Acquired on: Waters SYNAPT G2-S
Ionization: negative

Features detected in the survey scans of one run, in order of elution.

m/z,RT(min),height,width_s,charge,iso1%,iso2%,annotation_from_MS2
479.109,4.14,4.6e3,17,-,-,-,
245.137,4.14,3.2e3,20,-,-,-,
425.139,4.22,6.7e4,22,-,-,-,
273.041,4.22,1.5e4,13,-,-,-,
389.177,4.22,2.6e3,20,-,-,-,
401.176,4.28,1.3e4,13,-,-,-,
383.166,4.28,1.2e4,25,-,-,-,
137.060,4.28,8.3e3,12,-,-,-,
219.013,4.28,4.0e3,12,-,-,-,
343.136,4.28,3.1e3,29,-,-,-,
469.161,4.28,2.6e3,33,-,-,-,
397.145,4.36,4.6e5,15,1,17,3,
465.130,4.36,8.9e4,15,1,20,-,
447.086,4.36,6.3e4,20,-,-,-,
193.034,4.36,4.9e4,15,-,-,-,
175.024,4.36,3.1e4,36,1,8,-,
469.067,4.36,1.7e4,20,-,-,-,
265.106,4.36,1.6e4,25,-,-,-,
533.116,4.36,1.5e4,15,1,24,-,
341.030,4.36,1.0e4,15,-,-,-,
601.100,4.36,5.7e3,12,1,20,-,
241.106,4.36,4.3e3,20,-,-,-,
375.161,4.36,3.0e3,20,-,-,-,
455.101,4.36,2.7e3,20,-,-,-,
527.099,4.36,2.5e3,25,-,-,-,
437.102,4.42,4.9e3,32,-,-,-,
361.145,4.42,4.8e3,17,-,-,-,
242.995,4.42,3.9e3,20,-,-,-,
409.108,4.42,3.5e3,17,-,-,-,
431.089,4.42,3.3e3,24,-,-,-,
451.117,4.42,3.0e3,20,-,-,-,
231.032,4.42,2.7e3,20,-,-,-,
187.097,4.47,1.2e5,12,-,-,-,C9H15O4-
209.078,4.47,5.8e4,12,-,-,-,C9H14NaO4-
485.158,4.47,1.8e4,15,-,-,-,
277.064,4.47,8.9e3,12,-,-,-,
394.090,4.47,7.8e3,12,1,31,-,
447.180,4.47,6.6e3,15,-,-,-,
507.140,4.47,5.8e3,12,-,-,-,
297.041,4.47,4.9e3,12,-,-,-,
427.191,4.47,3.5e3,25,-,-,-,
169.086,4.47,3.2e3,25,-,-,-,
540.202,4.47,2.7e3,12,-,-,-,
411.123,4.55,3.3e5,17,1,18,-,
527.240,4.55,9.1e4,17,-,-,-,
433.105,4.55,8.4e4,17,1,18,-,
532.139,4.55,3.3e3,25,-,-,-,
449.078,4.55,3.1e3,17,-,-,-,
425.138,4.55,2.6e3,12,-,-,-,
353.029,4.55,2.6e3,17,-,-,-,
497.230,4.61,4.4e4,22,-,-,-,
259.025,4.61,1.0e4,17,-,-,-,C10H11O6S-
396.106,4.61,6.4e3,29,-,-,-,
373.144,4.61,5.9e3,17,-,-,-,
269.148,4.69,1.0e6,13,1,12,1,C13H21N2O4-
495.215,4.69,3.0e5,13,-,-,-,
337.134,4.69,4.7e4,17,-,-,-,
319.187,4.69,4.0e4,20,1,19,-,
145.062,4.69,1.5e4,17,-,-,-,
329.102,4.69,1.2e4,22,-,-,-,
243.122,4.69,8.5e3,20,-,-,-,
455.184,4.69,5.0e3,17,-,-,-,
405.119,4.69,4.8e3,12,-,-,-,
449.195,4.69,4.7e3,36,-,-,-,
345.151,4.75,3.3e6,12,1,15,2,
361.145,4.75,1.4e4,13,-,-,-,
414.140,4.75,1.4e4,17,-,-,-,
481.123,4.75,6.1e3,20,-,-,-,
411.197,4.75,4.6e3,25,1,26,-,
389.140,4.75,4.0e3,20,-,-,-,
375.161,4.75,3.6e3,17,-,-,-,
327.141,4.75,3.5e3,44,-,-,-,
285.132,4.75,3.3e3,20,-,-,-,
405.171,4.83,2.1e5,12,1,16,-,
397.145,4.83,3.8e4,12,1,21,5,
427.152,4.83,2.7e4,25,-,-,-,
485.159,4.83,2.6e4,12,-,-,-,
495.138,4.83,4.5e3,25,-,-,-,
541.255,4.83,4.2e3,29,-,-,-,
267.120,4.83,3.4e3,29,-,-,-,
779.257,4.83,3.0e3,20,-,-,-,
411.124,4.89,2.4e5,12,1,17,-,
433.105,4.89,9.6e4,12,1,19,4,
175.024,4.89,5.7e4,17,1,7,-,
845.231,4.89,1.2e4,25,1,43,-,
501.090,4.89,1.2e4,33,1,21,-,
113.024,4.89,1.2e4,20,-,-,-,
203.128,4.89,1.1e4,15,-,-,-,
465.131,4.89,9.5e3,12,1,25,-,
193.034,4.89,7.8e3,12,-,-,-,
569.076,4.89,5.8e3,25,1,28,-,
449.102,4.89,5.2e3,25,-,-,-,
257.077,4.89,5.1e3,24,-,-,-,
235.096,4.89,3.7e3,17,-,-,-,
449.078,4.89,3.5e3,17,1,21,-,
185.117,4.89,3.3e3,17,-,-,-,
495.074,4.89,3.0e3,33,-,-,-,
201.022,4.95,1.1e4,20,-,-,-,
387.173,4.95,9.1e3,12,-,-,-,
269.138,4.95,7.2e3,20,-,-,-,
387.067,5.03,2.8e4,17,-,-,-,
273.041,5.03,1.2e4,17,-,-,-,
217.016,5.03,1.1e4,13,-,-,-,
363.161,5.03,4.2e3,17,-,-,-,
383.165,5.03,4.0e3,17,1,18,57,
345.152,5.09,8.6e5,13,1,14,2,
413.137,5.09,9.4e4,13,1,16,-,
509.230,5.09,2.0e4,25,1,27,-,
481.122,5.09,1.2e4,13,-,-,-,
549.108,5.09,6.6e3,13,-,-,-,
403.108,5.09,3.4e3,37,-,-,-,
399.179,5.17,3.5e3,12,-,-,-,
477.096,5.23,5.2e4,13,-,-,-,
411.067,5.23,1.3e4,20,-,-,-,
283.115,5.23,4.6e3,25,-,-,-,
185.117,5.23,4.2e3,17,-,-,-,
513.225,5.31,4.7e3,20,-,-,-,
345.152,5.37,1.4e5,17,1,16,-,
243.122,5.37,3.0e4,12,1,13,-,
413.137,5.37,2.0e4,17,-,-,-,
425.176,5.37,1.7e4,17,-,-,-,
265.104,5.37,1.5e4,17,1,17,-,C12H18NaO5-
381.132,5.37,5.8e3,20,-,-,-,
433.201,5.37,4.8e3,45,1,24,-,
174.955,5.37,4.7e3,72,-,-,-,
481.123,5.37,4.4e3,17,-,-,-,
333.089,5.37,2.9e3,20,-,-,-,
493.162,5.37,2.7e3,20,-,-,-,
455.148,5.43,1.6e4,15,1,19,-,
273.169,5.43,8.4e3,28,-,-,-,
263.126,5.43,6.4e3,20,-,-,-,
477.129,5.43,4.8e3,20,-,-,-,
361.146,5.43,3.5e3,20,1,23,-,
477.096,5.51,1.6e5,17,1,20,4,
499.077,5.51,4.5e4,17,1,21,-,
567.063,5.51,7.3e3,24,1,30,-,
301.068,5.51,3.4e3,41,-,-,-,
635.048,5.51,3.4e3,24,-,-,-,
112.986,5.56,4.4e3,41,-,-,-,
419.127,5.56,3.8e3,20,-,-,-,
509.230,5.64,2.9e4,13,-,-,-,
437.102,5.64,2.2e4,21,-,-,-,
405.170,5.64,1.2e4,20,-,-,-,
383.166,5.64,5.9e3,17,-,-,-,
381.114,5.64,3.5e3,29,-,-,-,
199.096,5.70,2.0e4,17,1,14,-,
221.078,5.70,1.2e4,24,1,13,-,
409.182,5.70,9.9e3,13,1,29,-,
185.117,5.70,4.3e3,20,-,-,-,
439.154,5.78,5.0e5,15,-,-,-,
461.135,5.78,1.0e5,15,-,-,-,
505.199,5.78,4.7e4,12,-,-,-,
473.137,5.78,2.7e4,12,-,-,-,
339.104,5.78,1.1e4,24,-,-,-,
407.186,5.78,4.8e3,20,-,-,-,
261.074,5.78,4.6e3,20,-,-,-,
401.139,5.78,4.2e3,20,-,-,-,
217.016,5.78,3.5e3,25,-,-,-,
451.117,5.78,3.4e3,12,1,31,-,
383.129,5.78,3.1e3,15,-,-,-,
449.196,5.78,3.1e3,20,-,-,-,
397.144,5.84,1.1e5,25,1,20,5,
465.130,5.84,1.8e4,25,1,24,-,
377.176,5.84,6.5e3,17,-,-,-,
385.145,5.84,6.0e3,24,-,-,-,
155.107,5.84,4.1e3,29,-,-,-,
533.116,5.84,3.4e3,17,-,-,-,
387.187,5.84,3.2e3,12,-,-,-,
265.104,5.84,2.5e3,24,-,-,-,
347.166,5.90,4.0e4,16,-,-,-,
243.031,5.90,3.3e4,32,-,-,-,
413.157,5.90,2.3e4,24,-,-,-,
385.180,5.90,9.7e3,16,1,17,-,
473.230,5.90,6.6e3,16,-,-,-,
369.060,5.90,2.8e3,25,-,-,-,
455.146,5.90,2.7e3,16,-,-,-,
363.161,5.98,7.8e3,17,-,-,-,
383.165,5.98,6.5e3,12,-,-,-,
243.122,5.98,5.6e3,29,-,-,-,
409.142,5.98,4.1e3,25,-,-,-,
443.185,5.98,3.9e3,29,1,26,-,
401.175,5.98,3.1e3,29,-,-,-,
375.161,5.98,2.6e3,29,-,-,-,
495.214,6.04,1.1e6,12,1,23,-,
345.151,6.04,2.8e4,20,1,17,-,
301.068,6.04,1.7e4,13,-,-,-,
193.034,6.04,1.6e4,17,-,-,-,
609.240,6.04,7.3e3,24,-,-,-,
355.044,6.04,5.7e3,13,-,-,-,
537.224,6.04,3.8e3,29,-,-,-,
503.183,6.12,3.3e4,17,1,28,-,
317.120,6.12,2.5e4,17,-,-,-,
453.168,6.12,1.4e4,17,1,27,-,
439.154,6.12,1.1e4,17,-,-,-,
445.200,6.12,7.4e3,22,1,23,-,
274.109,6.12,5.4e3,20,-,-,-,
548.298,6.12,3.3e3,24,-,-,-,
387.196,6.18,9.2e4,13,-,-,-,
383.148,6.18,7.1e4,17,-,-,-,
201.112,6.18,5.7e4,17,-,-,-,C10H17O4-
411.196,6.18,2.9e4,17,1,19,-,
223.094,6.18,1.6e4,21,-,-,-,
431.185,6.18,1.6e4,29,1,25,-,
377.176,6.18,1.1e4,25,-,-,-,
477.226,6.18,1.0e4,17,1,23,-,
167.107,6.18,1.0e4,12,-,-,-,
411.159,6.18,8.9e3,17,1,20,-,
403.155,6.18,4.8e3,25,-,-,-,
361.145,6.18,4.2e3,21,1,32,-,
499.208,6.18,4.0e3,29,-,-,-,
399.157,6.18,2.6e3,29,-,-,-,
541.255,6.26,2.5e5,16,1,23,6,
539.241,6.26,2.3e5,21,1,25,-,
289.103,6.26,6.2e4,21,-,-,-,
447.216,6.26,8.6e3,16,1,23,-,
607.225,6.26,5.4e3,29,-,-,-,
532.279,6.26,4.1e3,34,-,-,-,
355.100,6.26,4.0e3,25,-,-,-,
246.073,6.26,3.7e3,21,-,-,-,
344.151,6.26,2.5e3,24,-,-,-,
478.211,6.26,2.4e3,25,-,-,-,
245.079,6.26,2.4e3,12,-,-,-,
433.201,6.32,1.9e5,12,1,18,-,
525.261,6.32,4.9e4,12,1,29,-,
455.182,6.32,2.9e4,17,1,22,-,
509.230,6.32,2.8e4,17,1,28,-,
431.221,6.32,1.9e4,25,1,24,-,
583.302,6.32,1.7e4,21,1,32,-,
511.245,6.32,1.1e4,24,1,30,-,
425.175,6.32,1.1e4,17,1,22,-,
395.128,6.32,9.0e3,17,-,-,-,
483.251,6.32,7.9e3,24,-,-,-,
267.121,6.32,6.2e3,17,-,-,-,
593.247,6.32,4.4e3,21,-,-,-,
577.215,6.32,2.9e3,29,-,-,-,
523.168,6.32,2.6e3,16,-,-,-,
257.078,6.38,8.6e4,21,-,-,-,
387.161,6.38,5.5e4,16,1,19,-,
273.168,6.38,2.0e4,16,1,12,-,
235.094,6.38,1.6e4,21,-,-,-,
407.274,6.38,8.3e3,12,-,-,-,
231.032,6.38,8.3e3,17,-,-,-,
525.225,6.38,5.4e3,21,-,-,-,
405.171,6.38,4.8e3,16,-,-,-,
423.160,6.38,3.4e3,21,-,-,-,
579.270,6.38,3.2e3,24,-,-,-,
503.240,6.38,3.1e3,34,1,26,-,
269.174,6.38,2.4e3,38,-,-,-,
481.236,6.47,3.2e5,21,1,23,-,
272.127,6.47,8.0e4,13,-,-,-,
341.120,6.47,7.2e4,17,-,-,-,
213.112,6.47,5.3e4,21,-,-,-,
549.222,6.47,1.7e4,21,-,-,-,
409.105,6.47,1.6e4,17,-,-,-,
165.092,6.47,1.5e4,17,-,-,-,
465.297,6.47,1.4e4,26,-,-,-,
453.168,6.47,9.0e3,17,-,-,-,
359.167,6.47,6.0e3,21,-,-,-,
169.123,6.47,3.6e3,17,-,-,-,
346.165,6.47,2.7e3,26,-,-,-,
311.147,6.47,2.6e3,22,-,-,-,
507.199,6.47,2.5e3,26,-,-,-,
366.097,6.53,9.9e3,12,-,-,-,
183.102,6.53,8.9e3,29,-,-,-,
624.327,6.53,6.5e3,12,-,-,-,
477.205,6.53,4.9e3,29,-,-,-,
269.137,6.53,4.8e3,17,-,-,-,
411.232,6.53,3.2e3,22,-,-,-,
497.230,6.53,2.9e3,17,-,-,-,
365.192,6.53,2.5e3,24,-,-,-,
479.220,6.61,1.9e5,17,1,24,-,
343.135,6.61,1.9e5,12,1,16,-,
389.176,6.61,1.1e5,17,1,17,-,
175.024,6.61,4.1e4,22,-,-,-,
411.121,6.61,3.5e4,12,-,-,-,
113.024,6.61,3.0e4,22,-,-,-,
167.107,6.61,2.2e4,17,-,-,-,
429.205,6.61,1.2e4,29,1,24,-,
505.256,6.61,1.1e4,21,-,-,-,
547.205,6.61,1.1e4,29,-,-,-,
407.186,6.61,8.8e3,38,-,-,-,
331.136,6.61,4.7e3,24,-,-,-,
523.245,6.61,3.9e3,17,-,-,-,
403.190,6.61,3.3e3,53,-,-,-,
373.182,6.61,2.6e3,17,-,-,-,
459.196,6.61,2.5e3,21,-,-,-,
313.161,6.61,2.5e3,29,-,-,-,
567.270,6.67,3.6e4,17,1,29,-,
415.191,6.67,3.6e4,17,1,21,-,
581.249,6.67,2.4e4,21,-,-,-,
319.136,6.67,1.3e4,21,-,-,-,
215.127,6.67,1.2e4,12,-,-,-,
413.175,6.67,1.0e4,24,1,28,-,
369.169,6.67,8.6e3,21,-,-,-,
507.214,6.67,7.2e3,17,1,28,-,
314.138,6.67,6.3e3,25,-,-,-,
437.172,6.67,5.7e3,21,-,-,-,
443.184,6.67,4.3e3,21,-,-,-,
643.358,6.67,3.5e3,25,-,-,-,
329.156,6.75,6.9e4,16,-,-,-,
427.190,6.75,4.7e4,16,1,23,-,
461.213,6.75,4.4e4,34,-,-,-,
532.302,6.75,1.5e4,24,-,-,-,
300.124,6.75,1.3e4,16,-,-,-,
289.102,6.75,9.8e3,16,-,-,-,
249.109,6.75,9.2e3,21,-,-,-,
527.275,6.75,8.9e3,24,-,-,-,
622.310,6.75,7.2e3,33,-,-,-,
397.142,6.75,6.0e3,16,-,-,-,
495.176,6.75,5.5e3,24,-,-,-,
581.284,6.75,4.4e3,16,1,28,-,
281.139,6.75,4.3e3,24,-,-,-,
237.109,6.75,3.6e3,24,-,-,-,
584.268,6.75,2.8e3,37,-,-,-,
481.198,6.81,5.5e4,17,-,-,-,
435.215,6.81,4.3e4,17,-,-,-,
526.238,6.81,3.4e4,12,1,34,-,
271.152,6.81,1.8e4,17,-,-,-,
225.112,6.81,1.3e4,25,-,-,-,
503.180,6.81,1.0e4,29,-,-,-,
457.199,6.81,8.1e3,25,1,27,-,
293.134,6.81,5.0e3,29,-,-,-,
441.169,6.81,4.4e3,12,-,-,-,
414.215,6.81,3.9e3,25,-,-,-,
405.256,6.81,3.3e3,33,-,-,-,
441.132,6.81,3.0e3,41,-,-,-,
349.197,6.81,2.6e3,21,-,-,-,
285.167,6.81,2.4e3,45,-,-,-,
565.290,6.87,3.4e4,16,1,32,-,
227.127,6.87,2.7e4,16,-,-,-,
462.277,6.87,1.9e4,12,-,-,-,
587.272,6.87,6.4e3,29,-,-,-,
459.215,6.87,5.4e3,54,1,27,-,
419.185,6.87,4.1e3,16,-,-,-,
497.193,6.87,3.8e3,25,-,-,-,
510.269,6.87,3.4e3,29,-,-,-,
567.306,6.95,9.6e4,17,-,-,-,
543.198,6.95,7.9e4,17,-,-,-,
429.169,6.95,3.2e4,21,1,20,-,
463.226,6.95,2.6e4,17,-,-,-,
495.214,6.95,1.4e4,17,-,-,-,
461.231,6.95,1.0e4,25,-,-,-,
511.208,6.95,8.4e3,21,-,-,-,
641.340,6.95,7.7e3,29,-,-,-,
467.256,6.95,5.1e3,25,-,-,-,
613.346,6.95,4.0e3,12,-,-,-,
451.151,6.95,4.0e3,12,-,-,-,
401.212,6.95,3.3e3,17,-,-,-,
531.212,6.95,2.8e3,34,-,-,-,
499.283,6.95,2.6e3,17,-,-,-,
511.281,7.01,3.0e4,17,1,29,-,
229.143,7.01,2.4e4,12,-,-,-,
627.362,7.01,2.2e4,17,1,38,-,
624.326,7.01,1.4e4,21,-,-,-,
251.125,7.01,1.4e4,12,-,-,-,
367.153,7.01,9.3e3,12,-,-,-,
431.221,7.01,5.5e3,17,1,27,-,
496.263,7.01,5.2e3,24,1,52,-,
441.204,7.01,4.0e3,25,-,-,-,
539.275,7.01,3.6e3,17,-,-,-,
528.254,7.09,2.2e5,22,1,27,8,
417.206,7.09,1.1e5,17,1,20,-,
391.191,7.09,6.9e4,12,-,-,-,
345.151,7.09,6.1e4,12,1,19,-,
469.218,7.09,3.7e4,17,-,-,-,
413.136,7.09,1.7e4,12,-,-,-,
509.230,7.09,1.6e4,17,1,33,-,
439.188,7.09,1.4e4,17,1,26,-,
267.121,7.09,1.3e4,17,-,-,-,
287.608,7.09,1.2e4,21,2,34,-,
551.238,7.09,9.7e3,17,1,31,-,
288.615,7.09,7.8e3,24,2,26,-,
169.123,7.09,7.2e3,21,-,-,-,
419.220,7.09,6.7e3,24,-,-,-,
280.619,7.09,6.6e3,41,2,29,-,
487.246,7.09,5.7e3,17,1,31,-,
311.165,7.09,4.7e3,41,1,23,-,
465.241,7.15,4.0e5,13,1,24,-,
413.211,7.15,4.4e4,17,1,22,-,
533.227,7.15,3.4e4,21,-,-,-,
369.150,7.15,1.6e4,13,1,26,-,
455.221,7.15,1.2e4,17,-,-,-,
425.175,7.15,3.8e3,20,-,-,-,
253.142,7.15,3.0e3,46,-,-,-,
381.151,7.23,9.4e5,12,1,17,-,
193.034,7.23,2.5e5,16,-,-,-,
175.024,7.23,1.3e5,16,1,6,-,
448.300,7.23,1.0e5,34,-,-,-,
449.136,7.23,9.5e4,12,1,19,-,
113.024,7.23,7.4e4,16,1,5,-,
205.122,7.23,6.3e4,20,-,-,-,
607.337,7.23,8.4e3,12,1,31,12,
517.122,7.23,6.8e3,16,-,-,-,
131.035,7.23,6.1e3,16,-,-,-,
521.064,7.23,4.2e3,12,-,-,-,
157.014,7.23,3.5e3,20,-,-,-,
273.108,7.23,3.1e3,21,-,-,-,
301.163,7.23,3.0e3,20,-,-,-,
369.169,7.29,2.3e5,17,-,-,-,
471.235,7.29,1.8e5,12,1,23,8,
